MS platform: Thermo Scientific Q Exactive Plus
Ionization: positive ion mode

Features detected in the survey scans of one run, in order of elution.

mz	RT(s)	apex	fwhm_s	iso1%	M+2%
199.1688	786	7.4e5	3	-	-
614.4098	786	6.8e5	9	36	-
542.8806	786	4.7e5	4	60	-
525.3779	786	4.7e5	30	-	-
488.2446	786	3.2e6	4	36	22
1178.8868	786	2.6e6	3	-	-
452.3362	786	2.4e6	3	41	70
616.4054	786	2.1e6	3	-	-
444.3676	786	1.3e6	3	28	-
398.3043	786	1.3e6	3	-	-
592.4923	786	1.2e6	5	38	-
551.3936	786	1.2e6	6	40	-
195.1376	786	1.2e6	3	-	-
243.2103	786	1.2e6	3	-	-
529.2706	786	1.2e6	4	41	97
105.0696	786	1.2e6	3	-	-
767.5811	786	1.2e6	3	-	-
215.1792	786	1.1e6	3	-	-
91.0540	786	1.0e6	3	-	-
89.7290	786	1.0e6	2	-	-
321.2569	786	9.4e5	3	-	-
247.1289	786	9.3e5	4	28	-
229.1947	786	7.8e5	2	-	-
189.1634	786	7.6e5	3	-	-
644.4561	786	7.6e5	3	39	-
221.1534	786	7.6e5	5	-	-
135.1164	786	7.5e5	3	-	-
836.6605	786	7.0e5	3	-	-
547.3594	786	6.6e5	6	-	-
133.1007	786	6.3e5	3	-	-
477.3197	786	6.0e5	6	-	-
393.2986	786	5.9e5	3	-	-
838.5208	786	5.9e5	3	-	-
119.0851	786	5.9e5	4	-	-
107.0852	786	5.9e5	3	-	-
147.1164	786	5.8e5	3	-	-
118.0649	786	5.7e5	4	-	-
416.3144	786	5.5e5	3	-	-
175.1477	786	5.4e5	3	-	-
589.3726	786	5.3e5	5	61	-
